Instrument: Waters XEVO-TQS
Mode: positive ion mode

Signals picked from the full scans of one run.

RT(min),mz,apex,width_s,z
4.11,344.806,1.3e7,32,-
4.11,345.254,1.2e7,28,-
4.11,344.614,1.2e7,13,-
4.11,344.678,1.1e7,32,-
4.11,346.214,9.3e6,60,-
4.11,346.150,8.4e6,25,-
4.11,540.814,7.8e6,89,-
4.11,345.958,7.8e6,19,-
4.17,344.934,1.5e7,25,-
4.17,344.742,1.4e7,32,-
4.17,345.318,9.8e6,13,-
4.17,346.022,8.9e6,28,-
4.17,628.379,8.4e6,101,-
4.17,346.278,8.2e6,19,-
4.17,345.894,7.9e6,35,-
4.22,487.877,7.6e6,63,-
4.27,528.204,8.4e6,60,-
4.27,584.789,8.0e6,25,-
4.27,474.114,7.6e6,89,-
4.32,584.533,9.1e6,28,-
4.38,798.191,8.6e6,51,-
4.43,584.149,1.0e7,206,-
4.48,164.017,7.6e6,25,-
4.53,123.811,1.6e7,47,-
4.53,164.850,1.2e7,79,-
4.59,730.792,8.9e6,28,-
4.59,731.176,8.3e6,28,-
4.59,731.048,8.3e6,28,-
4.59,334.820,7.8e6,85,-
4.64,139.881,2.1e7,41,-
4.64,140.073,2.0e7,47,-
4.64,140.137,1.9e7,51,-
4.64,139.753,1.7e7,47,-
4.64,165.234,1.1e7,47,-
4.64,139.561,1.0e7,38,-
4.64,165.298,9.8e6,54,-
4.64,730.856,7.8e6,28,-
4.69,139.945,2.2e7,44,-
4.69,140.009,2.0e7,47,-
4.69,139.689,1.8e7,44,-
4.69,124.003,1.8e7,51,-
4.69,139.817,1.8e7,47,-
4.69,123.939,1.7e7,57,-
4.69,140.265,1.6e7,47,-
4.69,139.625,1.5e7,38,-
4.69,165.042,1.3e7,57,-
4.69,165.170,1.2e7,54,-
4.69,164.978,1.2e7,66,-
4.69,140.329,1.1e7,47,-
4.69,165.106,1.1e7,70,-
4.69,164.914,1.1e7,73,-
4.69,123.619,9.5e6,25,-
4.69,730.920,8.7e6,32,-
4.80,139.049,1.3e8,13,-
4.80,139.113,1.3e8,16,-
4.80,138.985,1.3e8,13,-
4.80,139.177,1.3e8,16,-
4.80,138.857,1.3e8,13,-
4.80,138.921,1.3e8,13,-
4.80,138.792,1.2e8,16,-
4.80,139.305,1.1e8,16,-
4.80,138.664,1.0e8,16,-
4.80,150.253,2.8e7,70,-
4.80,120.994,2.7e7,19,-
4.80,121.186,2.6e7,16,-
4.80,121.122,2.5e7,13,-
4.80,120.866,2.1e7,22,-
4.80,122.146,1.8e7,16,-
4.80,445.757,1.2e7,320,-
4.80,401.715,1.2e7,32,-
4.80,303.644,9.5e6,209,-
4.80,358.313,8.0e6,28,-
4.85,149.996,3.1e7,70,-
4.85,711.078,1.2e7,231,-
4.85,359.082,1.1e7,54,-
4.85,798.511,1.0e7,95,-
4.85,489.669,9.9e6,146,-
4.85,430.329,9.5e6,89,-
4.85,518.282,9.5e6,101,-
4.85,621.658,9.4e6,98,-
4.85,358.953,9.1e6,54,-
4.85,358.569,8.6e6,35,-
4.85,666.656,8.3e6,70,-
4.85,358.185,8.1e6,32,-
4.90,149.740,2.6e7,70,-
4.90,358.633,1.1e7,28,-
4.90,518.218,1.1e7,92,-
4.90,358.825,1.1e7,44,-
4.90,540.110,1.0e7,92,-
4.90,359.210,1.0e7,32,-
4.90,430.265,1.0e7,28,-
4.90,683.874,9.9e6,32,-
4.90,430.201,9.8e6,76,-
4.90,584.469,9.7e6,392,-
4.90,430.393,9.7e6,32,-
4.90,562.129,9.7e6,70,-
4.90,711.270,9.2e6,212,-
4.90,474.050,9.2e6,47,-
4.90,518.538,9.1e6,41,-
4.90,518.154,9.1e6,253,-
4.90,540.622,9.0e6,82,-
4.90,387.888,9.0e6,111,-
4.90,474.114,8.5e6,47,-
4.90,666.720,8.2e6,54,-
4.90,539.982,7.9e6,274,-
4.90,445.693,7.9e6,25,-
4.96,149.804,2.6e7,70,-
4.96,150.445,1.4e7,63,-
4.96,518.346,1.1e7,247,-
4.96,683.746,1.1e7,22,-
4.96,683.810,1.1e7,22,-
4.96,518.410,1.1e7,66,-
4.96,359.018,1.0e7,51,-
4.96,684.130,1.0e7,25,-
4.96,430.137,9.8e6,51,-
4.96,473.922,9.5e6,16,-
4.96,430.073,9.5e6,79,-
4.96,518.474,9.4e6,89,-
4.96,459.903,9.4e6,92,-
4.96,666.592,9.4e6,253,-
4.96,584.661,9.3e6,272,-
4.96,683.682,9.1e6,22,-
4.96,797.871,8.6e6,85,-
4.96,430.009,8.5e6,38,-
4.96,539.918,8.3e6,35,-
4.96,358.441,8.1e6,28,-
4.96,684.322,7.7e6,22,-
5.01,150.189,3.2e7,70,-
5.01,150.125,3.1e7,70,-
5.01,150.060,3.0e7,70,-
5.01,150.317,2.8e7,66,-
5.01,149.868,2.7e7,70,-
5.01,149.612,1.2e7,63,-
5.01,606.296,1.1e7,114,-
5.01,798.447,1.0e7,79,-
5.01,684.195,9.8e6,25,-
5.01,578.708,9.5e6,28,-
5.01,358.697,9.3e6,54,-
5.01,496.326,9.3e6,38,-
5.01,562.449,9.2e6,101,-
5.01,754.538,7.8e6,92,-
5.01,518.026,7.6e6,28,-
5.06,149.932,3.4e7,66,-
5.06,150.381,2.3e7,70,-
5.06,149.676,2.0e7,66,-
5.06,540.174,1.0e7,413,-
5.06,606.232,1.0e7,237,-
5.06,359.274,1.0e7,60,-
5.06,684.066,1.0e7,35,-
5.06,326.498,9.9e6,168,-
5.06,798.063,9.8e6,263,-
5.06,584.533,9.8e6,271,-
5.06,358.761,9.5e6,41,-
5.06,683.938,9.4e6,22,-
5.06,753.834,9.2e6,142,-
5.06,606.168,8.9e6,60,-
5.06,540.046,8.9e6,54,-
5.06,628.315,8.5e6,306,-
5.06,606.488,8.4e6,95,-
5.06,561.937,8.4e6,22,-
5.06,711.334,8.0e6,79,-
5.11,562.513,9.9e6,32,-
5.11,358.890,9.8e6,28,-
5.11,359.146,9.6e6,54,-
5.11,518.090,8.6e6,38,-
5.17,797.935,9.7e6,95,-
5.17,584.597,9.4e6,345,-
5.48,165.362,7.9e6,28,-
5.54,164.850,1.4e7,60,-
5.54,165.298,9.4e6,92,-
5.59,124.131,1.6e7,63,-
5.59,124.195,1.6e7,66,-
5.59,124.259,1.5e7,66,-
5.59,123.683,1.4e7,63,-
5.59,165.042,1.3e7,70,-
5.59,123.619,8.7e6,82,-
5.64,124.003,1.6e7,66,-
5.64,124.067,1.6e7,66,-
5.64,123.939,1.5e7,70,-
5.64,165.106,1.4e7,66,-
5.64,123.875,1.4e7,66,-
5.64,123.811,1.4e7,66,-
5.64,164.978,1.1e7,92,-
5.64,164.786,1.1e7,146,-
5.69,140.201,1.6e7,139,-
5.69,165.170,1.3e7,66,-
5.69,164.722,1.0e7,63,-
5.75,140.137,2.0e7,98,-
5.75,140.073,1.7e7,70,-
5.75,139.945,1.6e7,161,-
5.75,164.914,1.3e7,70,-
5.80,139.817,1.7e7,187,-
5.80,123.747,1.4e7,92,-
5.80,139.625,1.3e7,117,-
5.80,124.323,1.0e7,104,-
5.80,139.561,9.6e6,187,-
5.85,139.881,1.6e7,146,-
5.85,140.009,1.6e7,180,-
5.85,139.753,1.6e7,174,-
5.85,165.234,1.1e7,60,-
5.91,140.329,8.1e6,108,-
5.91,181.111,7.6e6,47,-
5.91,180.855,7.6e6,47,-
5.96,140.265,1.2e7,120,-
5.96,164.658,9.6e6,66,-
5.96,181.047,8.2e6,73,-
5.96,621.658,7.6e6,32,-
6.01,139.689,1.3e7,184,-
6.01,584.149,7.9e6,25,-
6.38,562.513,8.5e6,155,-
6.49,362.730,8.0e6,85,-
6.80,797.871,7.7e6,22,-
6.85,496.326,8.8e6,114,-
6.96,562.257,9.8e6,167,-
6.96,388.208,7.7e6,28,-
7.17,496.390,7.8e6,101,-
7.22,562.449,9.5e6,108,-
7.33,562.578,8.7e6,60,-
7.33,540.110,7.8e6,142,-
7.38,564.242,8.3e6,22,-
7.59,606.552,7.9e6,19,-
7.59,474.178,7.7e6,155,-
7.59,606.168,7.7e6,76,-
7.70,518.410,7.7e6,117,-
7.75,584.149,8.0e6,133,-
8.01,628.571,7.8e6,54,-
8.07,798.639,8.6e6,145,-
8.23,518.282,7.9e6,94,-
8.28,117.665,1.1e7,237,-
8.33,118.241,2.2e7,164,-
8.44,117.857,2.0e7,237,-
8.44,117.921,2.0e7,170,-
8.44,518.154,7.9e6,91,-
8.54,798.319,1.2e7,455,-
8.54,754.474,1.1e7,442,-
8.54,797.807,8.9e6,167,-
8.54,666.720,7.6e6,154,-
8.59,348.071,1.3e8,16,-
8.59,348.199,1.1e8,19,-
8.59,118.113,2.1e7,167,-
8.59,117.729,1.7e7,240,-
8.59,490.565,1.2e7,376,-
8.59,798.255,1.1e7,335,-
8.59,666.656,1.1e7,433,-
8.59,621.658,1.0e7,227,-
8.59,578.708,1.0e7,233,-
8.59,577.620,8.5e6,56,-
8.59,628.379,7.7e6,40,-
8.59,564.050,7.7e6,113,-
8.65,149.996,3.1e7,59,-
8.65,149.676,2.0e7,63,-
8.65,797.871,9.8e6,135,-
8.65,622.746,9.0e6,170,-
8.65,798.511,8.5e6,262,-
8.65,754.666,8.2e6,101,-
8.65,579.028,7.7e6,132,-
8.65,534.925,7.5e6,56,-
8.70,797.935,1.1e7,224,-
8.70,797.999,1.1e7,373,-
8.70,798.383,1.0e7,607,-
8.70,665.696,9.7e6,452,-
8.70,666.784,9.7e6,132,-
8.70,445.693,9.3e6,119,-
8.70,533.645,8.5e6,205,-
8.70,607.896,7.6e6,34,-
8.70,608.408,7.6e6,43,-
8.75,118.177,2.3e7,164,-
8.75,118.049,2.1e7,164,-
8.75,118.369,1.5e7,246,-
8.75,534.669,9.9e6,205,-
8.75,628.251,8.0e6,47,-
8.75,606.232,7.7e6,65,-
8.75,564.242,7.6e6,81,-
8.81,117.985,2.0e7,161,-
8.81,117.793,1.7e7,249,-
8.81,798.063,1.1e7,313,-
8.81,754.538,1.1e7,265,-
8.81,798.191,1.1e7,458,-
8.81,753.834,1.0e7,278,-
8.81,753.770,9.9e6,268,-
8.81,711.270,9.0e6,59,-
8.81,149.612,9.0e6,75,-
8.81,118.433,8.9e6,154,-
8.81,564.306,8.7e6,122,-
8.81,490.629,8.5e6,126,-
8.81,564.114,8.1e6,158,-
8.81,562.513,7.6e6,40,-
8.86,150.189,3.2e7,50,-
8.86,150.253,2.8e7,72,-
8.86,150.060,2.8e7,66,-
8.86,149.868,2.8e7,59,-
8.86,149.932,2.7e7,66,-
8.86,149.804,2.5e7,66,-
8.86,150.317,2.4e7,72,-
8.86,149.740,2.3e7,63,-
8.86,150.381,2.0e7,63,-
8.86,118.305,1.8e7,164,-
8.86,798.575,8.2e6,173,-
8.86,518.538,8.0e6,25,-
8.95,150.445,1.3e7,56,-
8.95,623.002,9.0e6,85,-
8.95,578.836,8.1e6,94,-
8.95,563.986,8.0e6,72,-
9.00,507.784,4.9e7,9,-
9.00,507.848,4.8e7,15,-
9.00,507.976,4.4e7,15,-
9.00,507.720,4.4e7,18,-
9.00,150.125,2.8e7,69,-
9.00,446.525,9.1e6,290,-
9.32,683.746,2.1e7,16,-
9.32,683.682,2.0e7,25,-
9.32,684.002,1.9e7,32,-
9.32,683.938,1.9e7,28,-
9.32,683.874,1.8e7,32,-
9.32,684.130,1.7e7,32,-
9.32,684.066,1.6e7,82,-
9.32,683.618,1.5e7,47,-
9.32,684.899,1.5e7,25,-
9.32,684.258,1.5e7,22,-
9.32,684.195,1.5e7,101,-
9.32,684.835,1.5e7,70,-
9.32,683.554,1.4e7,32,-
9.32,684.706,1.3e7,54,-
9.32,683.490,1.3e7,54,-
9.32,685.091,1.3e7,38,-
9.32,684.771,1.3e7,38,-
9.32,684.643,1.2e7,28,-
9.32,684.450,1.2e7,54,-
9.32,684.322,1.2e7,60,-
9.32,685.795,1.2e7,16,-
9.32,684.514,1.2e7,70,-
9.32,684.963,1.2e7,54,-
9.32,685.027,1.2e7,54,-
9.32,685.987,1.1e7,13,-
9.32,685.923,1.0e7,19,-
9.32,685.155,1.0e7,38,-
9.32,685.859,1.0e7,13,-
9.32,686.051,1.0e7,19,-
9.32,685.731,1.0e7,19,-
9.32,685.219,9.9e6,16,-
9.32,685.667,9.3e6,19,-
9.32,685.603,9.1e6,16,-
9.32,685.411,8.9e6,13,-
9.37,683.810,1.7e7,38,-
9.37,684.579,1.4e7,22,-
9.37,684.387,1.2e7,22,-
9.37,685.283,1.1e7,13,-
9.37,685.347,8.8e6,16,-
9.43,758.827,1.8e7,19,-
9.43,757.931,1.8e7,22,-
9.43,757.867,1.8e7,22,-
9.43,757.803,1.7e7,19,-
9.43,758.955,1.7e7,22,-
9.43,758.123,1.6e7,25,-
9.43,758.251,1.6e7,16,-
9.43,757.611,1.6e7,19,-
9.43,758.187,1.6e7,22,-
9.43,759.083,1.5e7,19,-
9.43,758.315,1.5e7,16,-
9.43,759.019,1.5e7,22,-
9.43,758.699,1.4e7,16,-
9.43,757.547,1.4e7,16,-
9.43,758.379,1.4e7,19,-
9.43,759.851,1.4e7,25,-
9.43,760.107,1.3e7,16,-
9.43,758.443,1.3e7,19,-
9.43,759.339,1.3e7,13,-
9.43,759.467,1.2e7,16,-
9.43,759.275,1.2e7,13,-
9.43,759.211,1.2e7,22,-
9.43,758.571,1.2e7,16,-
9.43,759.659,1.2e7,13,-
9.43,760.235,1.1e7,16,-
9.43,759.403,1.1e7,13,-
9.43,757.419,1.0e7,13,-
9.48,757.995,1.9e7,25,-
9.48,758.059,1.7e7,19,-
9.48,757.739,1.7e7,19,-
9.48,758.763,1.6e7,19,-
9.48,757.675,1.5e7,22,-
9.48,758.635,1.4e7,19,-
9.48,758.891,1.4e7,22,-
9.48,758.507,1.4e7,16,-
9.48,759.147,1.4e7,13,-
9.48,759.915,1.4e7,19,-
9.48,760.043,1.2e7,22,-
9.48,759.979,1.2e7,13,-
9.48,759.723,1.2e7,19,-
9.48,759.787,1.2e7,16,-
9.48,759.595,1.2e7,19,-
9.48,757.483,1.1e7,13,-
9.48,760.171,1.1e7,19,-
9.48,759.531,1.0e7,13,-
9.48,518.346,7.6e6,53,-
9.53,542.414,7.9e6,13,-
9.69,570.323,1.5e7,117,-
9.69,570.259,1.4e7,142,-
9.69,570.451,1.4e7,101,-
9.69,570.515,1.4e7,120,-
9.69,570.195,1.3e7,66,-
